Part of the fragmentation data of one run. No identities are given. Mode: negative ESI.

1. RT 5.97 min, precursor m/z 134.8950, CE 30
134.895	100
134.866	4
134.922	1
134.048	1
134.939	1
134.917	1

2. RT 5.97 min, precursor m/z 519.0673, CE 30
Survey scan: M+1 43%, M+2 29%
349.012	100
348.014	53
116.929	48
289.302	29
478.539	28

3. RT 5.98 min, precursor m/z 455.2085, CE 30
455.209	100
391.236	58
409.246	54
440.186	10
381.135	7
410.249	5
392.238	4
249.042	3
423.184	2
425.164	1
412.192	1
100.934	1

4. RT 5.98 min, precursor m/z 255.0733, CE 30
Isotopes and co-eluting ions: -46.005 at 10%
138.437	100
200.368	96
144.399	96

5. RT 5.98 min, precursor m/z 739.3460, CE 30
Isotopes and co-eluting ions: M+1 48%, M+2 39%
339.201	100
337.207	82
279.235	70
281.249	49
325.313	43
338.212	34
152.997	23
414.020	12
169.821	12
78.959	12
135.177	11
255.235	11
280.237	11
128.886	11

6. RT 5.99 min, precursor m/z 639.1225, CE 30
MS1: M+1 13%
116.929	100
607.462	77
506.326	76
470.214	71
471.219	67
433.069	66
353.047	62
567.699	55
224.018	52

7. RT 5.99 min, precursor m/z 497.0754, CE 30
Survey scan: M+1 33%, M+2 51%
461.099	100
462.100	14
347.012	6
329.000	5
100.935	4
94.981	4
461.015	4
116.929	3
64.896	3
346.925	3
61.989	2
274.881	2
330.345	2

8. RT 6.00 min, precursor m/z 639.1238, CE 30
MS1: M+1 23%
469.213	100
470.214	79
433.067	77
373.049	64
461.095	56
116.929	52
476.268	49
480.060	49
93.951	46

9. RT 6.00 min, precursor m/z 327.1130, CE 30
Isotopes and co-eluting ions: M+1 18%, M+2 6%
304.611	100
59.149	84
100.151	82
107.883	81
113.786	81
69.177	78
274.248	78
289.424	76

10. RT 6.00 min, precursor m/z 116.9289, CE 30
116.929	100
99.926	2

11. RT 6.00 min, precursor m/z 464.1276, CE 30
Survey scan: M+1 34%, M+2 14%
61.989	100
405.233	3

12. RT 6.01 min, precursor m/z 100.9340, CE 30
100.934	100
73.030	1

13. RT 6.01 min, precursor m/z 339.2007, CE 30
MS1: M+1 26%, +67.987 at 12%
339.201	100
141.941	4

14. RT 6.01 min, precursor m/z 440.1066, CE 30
424.190	100
269.036	79
271.032	55
270.035	48
411.213	40
409.166	35
217.915	28
224.108	27
60.046	25

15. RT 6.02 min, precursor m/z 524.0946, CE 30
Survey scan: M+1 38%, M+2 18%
61.989	100
391.234	71
392.237	22
152.996	9
469.218	5
320.132	5

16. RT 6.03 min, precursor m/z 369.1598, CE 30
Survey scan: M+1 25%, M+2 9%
181.990	100
143.304	95
81.440	79

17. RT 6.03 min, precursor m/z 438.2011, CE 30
409.204	100
438.201	97
410.207	81
422.175	79
423.180	58
394.179	50
269.034	31
395.184	29
407.150	26
379.158	14
270.036	14
408.153	11
380.160	10
393.171	9
424.189	7
410.271	7
241.218	6
411.212	6
271.029	5
401.202	4
118.008	4
353.103	4
75.020	4
165.087	3
409.256	3

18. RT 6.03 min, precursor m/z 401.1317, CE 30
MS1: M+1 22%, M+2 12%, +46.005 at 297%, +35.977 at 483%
269.034	100
270.035	8
251.024	5
287.045	3

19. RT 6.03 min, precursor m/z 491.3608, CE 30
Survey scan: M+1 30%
433.265	100
434.266	12
85.969	3
61.990	3

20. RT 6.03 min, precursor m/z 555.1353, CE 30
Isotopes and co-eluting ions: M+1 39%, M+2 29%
134.895	100
116.929	89
218.062	16
90.988	15
537.815	15
212.807	13

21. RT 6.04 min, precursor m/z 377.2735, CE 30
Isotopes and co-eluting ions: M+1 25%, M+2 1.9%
71.726	100
256.530	94
51.306	85
71.851	85

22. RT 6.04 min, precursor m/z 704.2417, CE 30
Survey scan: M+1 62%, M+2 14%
116.929	100
255.233	10
241.219	8
328.867	7
283.263	7
273.134	6
157.984	6
583.800	6
92.902	5
90.939	5

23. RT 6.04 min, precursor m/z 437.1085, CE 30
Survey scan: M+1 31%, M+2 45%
409.203	100
422.175	73
394.180	37
269.034	35
407.152	17
379.159	11
410.207	8
393.172	6
423.179	5
395.185	3
409.132	3
419.190	3
422.250	2
401.133	2
270.036	2
351.124	2
353.106	2

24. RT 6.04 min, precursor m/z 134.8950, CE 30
134.895	100
134.868	5
134.048	1
134.922	1
134.939	1

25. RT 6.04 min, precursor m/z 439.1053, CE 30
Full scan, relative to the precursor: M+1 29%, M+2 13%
410.208	100
423.178	67
269.034	53
395.183	33
424.184	26
270.036	21
411.209	20
339.124	17
271.032	14
408.153	12

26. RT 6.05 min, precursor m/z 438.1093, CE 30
409.203	100
422.175	77
394.179	46
269.035	40
410.207	35
423.178	28
407.149	22
395.184	16
270.035	14
379.160	13
393.173	11
408.155	6
419.189	5
380.161	4
246.053	3
271.086	3
401.133	3
411.207	3
351.123	3
241.218	2
218.059	2
424.188	2
422.248	2
405.952	2

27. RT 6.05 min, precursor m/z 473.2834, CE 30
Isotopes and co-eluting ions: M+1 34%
473.284	100
52.588	4
61.988	1

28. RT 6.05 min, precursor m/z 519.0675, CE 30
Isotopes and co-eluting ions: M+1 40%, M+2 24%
432.082	100
116.929	60
472.211	40
349.010	38
149.930	34
245.152	33
272.997	31
118.844	31
81.060	29

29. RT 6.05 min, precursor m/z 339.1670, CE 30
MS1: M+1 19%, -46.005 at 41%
293.162	100
275.153	49
86.038	23
50.918	22
165.026	20

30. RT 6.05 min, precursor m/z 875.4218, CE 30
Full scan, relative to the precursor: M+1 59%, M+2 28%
473.284	100
474.287	8
116.929	3

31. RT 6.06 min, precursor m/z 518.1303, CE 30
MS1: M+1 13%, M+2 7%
348.016	100
347.014	93
254.122	82
391.419	74

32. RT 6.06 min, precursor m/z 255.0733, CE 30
164.070	100
148.973	90

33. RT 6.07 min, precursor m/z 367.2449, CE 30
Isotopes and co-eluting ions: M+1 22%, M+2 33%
149.062	100
293.837	93
57.921	81

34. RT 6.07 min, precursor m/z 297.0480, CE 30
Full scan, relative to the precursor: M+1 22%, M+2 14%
297.047	100
281.018	35
264.985	20
149.010	17
293.931	9
225.014	7

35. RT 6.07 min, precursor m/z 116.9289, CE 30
116.929	100
99.926	2

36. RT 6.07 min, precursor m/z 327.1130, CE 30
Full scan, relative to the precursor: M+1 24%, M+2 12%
88.041	100
58.931	92
160.051	88
59.043	71

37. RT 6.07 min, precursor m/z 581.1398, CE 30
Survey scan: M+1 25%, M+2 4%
116.929	100
375.085	83
72.754	74
76.545	70
545.630	70

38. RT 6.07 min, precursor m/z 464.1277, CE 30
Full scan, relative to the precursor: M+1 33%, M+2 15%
61.989	100
405.234	5

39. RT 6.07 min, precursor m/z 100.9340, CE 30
100.934	100
73.030	1

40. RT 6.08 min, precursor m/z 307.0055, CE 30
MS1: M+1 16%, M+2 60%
154.007	100
126.012	34
233.528	5
124.799	4
51.542	4

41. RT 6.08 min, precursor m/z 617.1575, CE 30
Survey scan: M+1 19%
570.943	100
79.611	98
67.254	91

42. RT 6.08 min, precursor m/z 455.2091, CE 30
409.246	100
391.235	99
455.209	73
410.251	7
392.237	6
440.190	6
104.112	4
100.934	3
88.877	3
391.186	2

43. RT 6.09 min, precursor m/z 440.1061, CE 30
269.035	100
381.235	77
271.033	64
270.036	60
300.014	53
168.839	52
258.074	46
385.408	44
153.935	44
281.248	43
266.860	40

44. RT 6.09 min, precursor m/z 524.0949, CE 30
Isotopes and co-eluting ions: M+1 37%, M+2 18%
61.989	100
391.236	80
392.239	21
148.106	7
185.066	6
209.182	5
59.006	5
228.204	5
325.874	5

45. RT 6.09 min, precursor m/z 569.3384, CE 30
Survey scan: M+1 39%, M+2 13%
391.236	100
392.236	14
523.333	3
391.301	3
123.079	3
216.185	3
435.471	3
443.061	3
84.104	2
61.066	2

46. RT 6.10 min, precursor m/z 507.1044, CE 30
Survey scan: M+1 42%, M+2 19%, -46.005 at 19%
461.100	100
462.101	13
329.002	6
347.012	6
461.184	4
443.777	3
430.132	3
208.182	3

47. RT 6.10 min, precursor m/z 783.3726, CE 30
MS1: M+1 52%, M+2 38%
381.233	100
279.234	10
321.211	9
609.713	9
528.103	8
341.238	8
382.238	8
128.982	7

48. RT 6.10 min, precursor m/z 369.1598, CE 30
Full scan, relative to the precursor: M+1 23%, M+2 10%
168.990	100
323.331	99
323.155	59
224.817	16
55.929	15

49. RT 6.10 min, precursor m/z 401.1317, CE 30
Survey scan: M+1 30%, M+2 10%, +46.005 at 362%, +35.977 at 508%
269.035	100
270.036	8
251.024	6

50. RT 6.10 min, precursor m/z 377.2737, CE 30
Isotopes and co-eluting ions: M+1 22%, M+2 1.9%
196.587	100
125.875	98
84.436	95
99.184	89

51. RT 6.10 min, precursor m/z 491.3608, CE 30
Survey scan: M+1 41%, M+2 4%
433.265	100
434.265	13
354.150	2
189.059	2

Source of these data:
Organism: Chryseobacterium timonianum
MS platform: Thermo Orbitrap Exploris 120
Preparation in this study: Milk culture extracted with methanol and methyl tert-butyl ether, filtered 0.22 um; reversed-phase UHPLC (HSS T3) on Orbitrap, full scan m/z 70-1050, positive and negative ESI; Compound Discoverer.
Run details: group: psychrophile; strain: isolate C5; method: negative ion mode; material: sterilized milk culture; treatment: psychrophilic isolate inoculated, 6.5 C for 10 days
Data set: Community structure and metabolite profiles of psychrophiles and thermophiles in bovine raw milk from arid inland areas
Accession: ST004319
